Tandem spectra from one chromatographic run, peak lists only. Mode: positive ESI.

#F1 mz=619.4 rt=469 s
strong (>30%): 619.4
medium (5-30%): 117.1 134.2 135.0 139.6 159.0 163.0 186.0 226.9 230.9 244.0 273.2 331.2 341.2 344.1 371.3 377.2 389.2 393.3 398.9 421.2 481.3 492.8 493.3 495.3 501.2 518.5 526.8 534.4 553.3 556.5 560.4 561.4 572.5 585.4 612.3

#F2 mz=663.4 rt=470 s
strong (>30%): 122.9 310.4 320.9 660.9 661.5 663.5
medium (5-30%): 141.0 159.0 184.9 184.9 249.1 250.7 273.2 273.2 290.2 293.2 329.3 383.1 409.3 411.3 415.4 439.2 450.8 452.4 466.9 561.4 594.5 597.2 625.0 633.4 640.8 644.4 661.3 661.4 661.6 663.4

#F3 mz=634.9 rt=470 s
strong (>30%): 159.0 227.0
medium (5-30%): 49.1 70.4 81.4 119.6 160.0 165.1 177.0 228.0 229.1 237.8 239.1 247.2 255.9 258.0 275.1 276.2 311.3 314.9 322.9 332.3 335.2 367.2 371.2 387.3 390.7 393.3 520.0 568.4 579.2 588.4 610.1 632.3
weak (<5%): 124.3 634.9

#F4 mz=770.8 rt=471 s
strong (>30%): 159.0 222.9 227.0 227.0 228.0 229.0 230.9 278.1 303.2 357.2 362.9 463.2 489.3 569.4 602.9 630.5 630.8 738.4 770.5
medium (5-30%): 181.1 230.1 247.1 355.3 401.3 465.2 498.8 510.8 541.3 592.9 636.0 638.0 661.3 699.5 707.6 768.3 768.7

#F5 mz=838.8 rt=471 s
strong (>30%): 226.9
medium (5-30%): 84.6 126.1 145.8 148.5 153.1 159.0 160.0 175.0 196.1 206.1 212.4 220.9 228.0 294.9 353.1 362.9 373.1 389.3 430.3 430.9 446.3 451.0 465.2 479.2 525.7 549.7 609.7 653.8 672.8 681.0 714.8 736.6 782.7 836.7 838.8

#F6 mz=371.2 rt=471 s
strong (>30%): 60.8 282.3 314.7 368.4 369.2 371.2
medium (5-30%): 120.9 283.3 324.3 355.6 369.4 370.8
weak (<5%): 163.8

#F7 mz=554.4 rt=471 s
strong (>30%): 141.0 329.2 540.0 554.4
medium (5-30%): 69.8 109.1 112.0 117.1 129.1 135.1 184.6 218.1 230.9 240.9 262.9 266.1 275.2 283.9 330.9 391.3 409.2 421.3 445.3 452.4 493.2 522.8 531.3 541.4 550.4 551.3 552.4 552.5

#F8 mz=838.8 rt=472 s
strong (>30%): 226.9
medium (5-30%): 54.6 84.4 97.0 133.0 135.0 175.1 197.0 227.9 291.0 291.2 294.9 315.1 319.2 349.2 362.9 401.3 401.8 402.9 424.8 431.9 434.8 445.8 471.3 482.8 533.8 545.2 582.7 610.4 624.6 676.9 743.7 802.5 810.7 823.7 838.8

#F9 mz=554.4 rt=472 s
strong (>30%): 554.4
medium (5-30%): 127.8 142.1 149.0 156.1 156.8 162.9 175.1 227.0 251.1 271.1 284.9 285.0 289.2 307.1 339.6 347.3 372.2 407.2 418.2 429.2 445.3 485.3 490.8 517.8 551.4 552.3 552.8 554.6 554.7
weak (<5%): 72.5 303.4

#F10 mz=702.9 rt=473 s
strong (>30%): 159.0 226.9 227.0
medium (5-30%): 81.1 103.9 137.1 144.0 161.1 169.8 177.1 185.9 225.9 228.0 268.9 294.9 323.9 337.3 357.1 362.9 413.0 423.1 440.3 453.8 473.4 486.8 597.3 633.4 635.4 673.5 679.4 682.8 700.0 700.5 700.6 700.6 703.0

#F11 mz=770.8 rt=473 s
strong (>30%): 227.0 295.0 362.9
medium (5-30%): 91.0 99.7 101.7 159.0 165.0 170.1 199.4 206.1 275.0 305.9 308.1 345.2 361.1 373.3 375.1 430.9 435.3 467.3 480.3 505.8 524.8 546.8 554.5 563.3 570.9 627.5 637.7 667.6 668.9 680.8 767.4 767.7 771.0

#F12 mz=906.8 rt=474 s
strong (>30%): 227.0 430.9
medium (5-30%): 81.3 106.9 115.1 147.3 159.0 161.0 228.0 263.1 322.2 338.9 362.9 363.9 366.1 371.2 418.6 427.3 427.8 431.0 434.3 504.3 551.4 572.8 607.5 646.7 649.7 676.8 697.4 742.5 775.0 814.9 820.7 888.8 903.6 904.8

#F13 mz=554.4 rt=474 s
strong (>30%): 554.4
medium (5-30%): 83.5 88.0 156.1 159.0 161.1 167.0 213.0 240.9 255.2 275.1 284.9 288.9 308.9 311.3 322.9 345.2 414.8 425.1 459.2 460.8 485.4 487.3 491.4 509.9 539.2 550.3 551.6 552.3 552.5 554.2 554.4 554.5

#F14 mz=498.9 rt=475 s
strong (>30%): 49.8 158.6 159.0 161.0 162.9 173.1 194.1 227.0 252.9 322.9 367.2 372.1 399.2 419.8 444.3 495.3 496.3 496.8 497.3 497.4
medium (5-30%): 140.9 499.2

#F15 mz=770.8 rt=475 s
strong (>30%): 159.0 227.0 362.9 371.2
medium (5-30%): 84.6 91.0 135.6 145.9 176.6 193.1 205.1 227.0 229.0 314.5 331.1 357.1 371.3 389.2 405.1 419.3 430.9 433.3 445.3 457.4 501.1 502.8 505.4 508.0 565.3 578.9 657.4 680.1 733.3 745.2 766.5 767.7

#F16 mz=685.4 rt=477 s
strong (>30%): 58.7 58.8 105.1 226.9 230.9 366.9 367.2 370.9 420.9 616.3 642.3 666.0 681.6 685.4 685.4 685.5
medium (5-30%): 144.9 159.0 240.5 289.3 291.9 344.8 353.2 394.3 435.3 478.8 480.8 483.1 504.7 597.4 614.7 619.5 650.1 670.6 685.6 685.7

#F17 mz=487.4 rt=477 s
strong (>30%): 129.0 133.1 210.9 230.9 275.1 384.3 390.8 402.5 405.8 419.2 429.5 431.2 431.4 469.2 485.3 487.3 487.3 487.4
medium (5-30%): 207.5 296.0

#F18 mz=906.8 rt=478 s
strong (>30%): 226.9
medium (5-30%): 53.2 60.0 131.0 149.8 159.0 160.0 198.9 227.9 243.1 253.1 256.9 267.1 283.3 362.9 397.2 424.0 429.9 457.4 483.3 501.5 545.3 566.9 578.4 607.0 608.8 628.6 659.3 823.6 834.9 836.6 841.7 848.1 875.5 903.6 904.7

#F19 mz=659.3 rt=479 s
strong (>30%): 659.3
medium (5-30%): 329.0 391.2 400.2 583.3 659.5
weak (<5%): 108.4 153.1 159.0 165.0 230.9 253.9 273.1 279.2 309.1 318.3 347.0 347.2 366.8 371.2 383.1 416.0 466.2 488.2 489.7 503.4 506.3 563.8 583.2 592.8 610.6 627.5 630.8 644.8 659.1 659.5

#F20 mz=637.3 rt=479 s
strong (>30%): 147.1 337.0 393.1 581.2 582.2
medium (5-30%): 52.4 53.5 60.8 120.1 128.1 141.1 145.1 151.0 159.0 163.0 221.0 227.0 227.1 227.9 239.1 257.1 259.9 261.0 295.1 322.9 338.0 394.1 469.1 524.6 525.2 525.3 526.2 580.8 583.2 583.3 637.3

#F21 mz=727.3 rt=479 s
strong (>30%): 659.3 660.3
medium (5-30%): 97.6 123.0 159.0 184.9 226.9 253.0 284.3 290.9 314.8 321.1 391.2 408.8 498.2 569.3 598.9 611.2 640.5 660.4 661.3 661.3 661.8 677.3 677.3 679.4 685.4 687.5 705.8 709.6 710.2 724.8 725.4 725.7 727.4 727.7

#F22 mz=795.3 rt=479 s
strong (>30%): 659.3 660.3
medium (5-30%): 74.4 115.4 135.6 157.1 159.0 178.4 181.1 226.9 299.2 391.2 402.2 410.9 443.8 467.2 501.4 509.0 528.5 562.8 589.3 591.5 659.4 660.4 661.3 661.4 662.3 675.3 675.5 727.3 727.4 746.1 748.0 752.1 766.5 795.5

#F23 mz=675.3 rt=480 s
strong (>30%): 147.1 581.2 582.2 637.3
medium (5-30%): 107.1 117.7 147.1 185.0 226.9 248.6 261.0 277.2 307.0 337.0 337.0 337.1 337.2 338.0 343.0 355.0 373.9 393.0 393.1 397.2 398.9 403.3 413.1 469.2 525.2 585.3 640.9 642.4 653.8 662.6 673.4 673.5

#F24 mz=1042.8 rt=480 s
strong (>30%): 159.0 227.0 362.9 405.3 659.3 660.3
medium (5-30%): 67.3 129.3 197.0 227.2 315.2 351.2 389.3 405.3 406.9 407.1 408.3 409.3 411.2 411.2 430.9 469.1 519.5 534.8 566.9 568.8 661.3 675.3 722.4 727.3 727.3 728.3 746.3 760.9 769.3 981.0

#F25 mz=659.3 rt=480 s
strong (>30%): 659.3
medium (5-30%): 391.2
weak (<5%): 130.0 159.0 159.0 162.8 167.5 235.1 252.9 253.1 263.1 290.1 321.9 324.2 327.1 345.2 357.2 361.2 392.2 394.9 423.3 435.4 471.1 490.9 495.9 524.1 525.4 526.2 527.2 542.1 558.4 600.5 627.9 656.1 658.9 659.6

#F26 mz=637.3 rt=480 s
strong (>30%): 227.0 337.0 393.1 469.1 525.2 581.2 582.2
medium (5-30%): 147.1 151.0 159.0 159.1 163.0 175.0 180.2 186.4 211.1 227.0 231.0 239.0 240.0 261.0 295.1 297.1 306.3 338.0 362.9 394.1 413.1 449.1 469.2 470.1 526.2 527.2 581.4 583.2 637.3

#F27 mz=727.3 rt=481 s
strong (>30%): 659.3 660.3
medium (5-30%): 159.0 223.5 249.9 256.1 307.9 342.0 362.3 372.2 392.2 412.9 456.8 468.9 476.9 499.7 501.8 503.0 503.4 513.8 557.8 593.5 608.1 609.7 634.5 657.5 658.8 659.8 661.3 661.3 662.3 677.4 685.4 685.5 686.4 723.5

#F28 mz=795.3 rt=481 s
strong (>30%): 659.3 660.3
medium (5-30%): 156.0 157.1 200.8 242.9 252.9 280.3 281.2 311.1 346.2 375.3 388.9 402.3 406.8 414.8 469.8 493.1 570.8 580.8 618.4 650.9 661.3 661.3 661.4 664.1 685.4 727.3 728.3 728.8 750.2 766.5 791.3 793.3 793.7 795.5

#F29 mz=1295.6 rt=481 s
strong (>30%): 659.3
medium (5-30%): 159.0 227.0 228.0 252.9 308.7 387.1 427.5 439.8 538.8 565.2 568.7 570.8 660.3 660.5 660.6 661.3 661.4 663.4 678.3 694.5 720.7 740.3 776.5 778.2 797.7 809.3 865.7 880.0 982.8 982.9 992.9 1092.0 1100.9 1125.0 1293.5

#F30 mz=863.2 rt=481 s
strong (>30%): 159.0 226.9 659.3 660.3
medium (5-30%): 123.0 175.2 216.9 217.1 223.0 223.1 227.1 228.0 230.1 237.1 284.5 287.2 289.2 299.2 301.2 329.2 333.2 355.2 481.8 488.8 505.8 524.8 559.4 659.3 661.3 728.1 728.3 795.0 795.5 797.5 841.7 843.3

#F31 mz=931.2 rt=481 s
strong (>30%): 77.5 159.0 184.9 210.1 227.0 293.2 295.2 297.9 298.2 362.9 371.2 411.2 469.2 524.9 581.5 642.8 659.3 660.3 660.3 661.3 708.2 727.4 728.3 748.5
medium (5-30%): 173.6 200.9 292.2 293.2 318.9 320.9 430.9 533.4 567.0 616.8 727.3 858.0

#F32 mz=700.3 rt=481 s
strong (>30%): 659.3 660.3
medium (5-30%): 91.0 159.0 226.9 362.9 416.3 431.4 472.4 474.8 650.2 651.3 653.4 660.4 661.3 662.3 677.3 677.3 700.5
weak (<5%): 75.3 102.3 103.7 119.4 204.8 229.0 345.5 375.2 468.8 533.6 566.3 585.4 597.2 615.6 665.9 666.3 699.9

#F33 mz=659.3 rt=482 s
strong (>30%): 659.3
medium (5-30%): 63.6 106.8 123.1 126.1 151.2 163.1 175.1 184.9 192.2 225.1 227.0 252.9 263.2 267.1 291.1 299.7 336.9 383.1 391.2 394.1 419.3 430.9 467.3 485.4 489.4 495.3 502.8 517.4 520.8 524.8 541.1 551.1 657.2 657.4 659.6

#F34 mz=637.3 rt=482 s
strong (>30%): 159.0 221.0 227.0 337.0 525.2 581.2
medium (5-30%): 91.0 129.1 132.3 163.0 177.1 179.9 189.2 230.1 249.9 301.1 305.2 311.1 312.8 314.1 338.0 349.2 356.0 362.9 370.9 380.9 389.2 393.1 394.1 422.8 500.4 524.4 527.2 582.2 634.9 635.1

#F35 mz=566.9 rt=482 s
strong (>30%): 81.8 86.4 107.2 159.0 160.0 161.0 220.3 227.0 227.1 337.1 537.3
medium (5-30%): 141.8 155.5 160.0 220.1 223.2 230.9 250.0 263.1 300.8 303.3 321.2 323.9 326.9 373.3 391.3 417.4 447.3 454.2 454.3 496.4 508.1 533.3 564.0 564.3 565.4

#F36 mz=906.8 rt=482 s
strong (>30%): 159.0 227.0 227.9 430.9 498.9
medium (5-30%): 131.8 157.2 203.7 226.4 227.0 227.8 229.0 257.4 294.9 296.9 311.3 329.2 330.3 362.9 381.7 429.3 494.9 497.2 502.9 507.1 548.3 557.1 615.1 636.8 657.0 670.7 695.5 739.5 770.6 797.0 822.9

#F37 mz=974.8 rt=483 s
strong (>30%): 108.0 227.0 788.9
medium (5-30%): 121.1 149.1 159.0 227.0 244.9 263.4 277.9 290.1 294.9 344.3 357.1 366.9 430.9 466.9 498.9 556.3 566.9 568.9 610.9 629.5 693.7 697.1 702.2 702.9 734.7 744.8 752.7 797.7 814.7 872.8 937.6 957.7 970.7

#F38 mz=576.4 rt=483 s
strong (>30%): 56.3 57.2 167.0 177.1 220.1 229.1 233.1 238.9 240.9 262.9 319.2 322.9 325.2 371.2 372.2 373.2 378.9 382.1 408.4 422.8 427.2 427.6 432.3 439.1 460.4 463.1 480.1 498.4 501.3 511.4 524.9 527.3 542.4 547.3 557.3 576.4

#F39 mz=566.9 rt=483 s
strong (>30%): 56.8 159.0 227.0
medium (5-30%): 52.6 54.1 80.5 91.0 97.1 151.3 174.0 218.3 227.0 229.1 230.9 235.1 283.3 291.9 307.2 315.2 317.9 331.0 332.9 337.3 479.3 487.4 506.3 518.3 520.8 521.7 531.9 532.4 545.9 563.4 564.4 565.3 565.4

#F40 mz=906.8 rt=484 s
strong (>30%): 227.0
medium (5-30%): 52.8 105.1 135.0 159.0 169.6 229.0 235.1 277.1 280.0 329.2 345.9 362.9 363.0 401.3 408.9 427.2 429.8 430.9 430.9 438.3 485.3 488.3 519.3 542.9 546.7 560.8 567.0 589.5 678.8 683.6 721.3 771.0 778.8 817.6 904.8

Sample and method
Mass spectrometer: maXis
Sample: run type: blank
Study: ICBG Stuffs Upload
MassIVE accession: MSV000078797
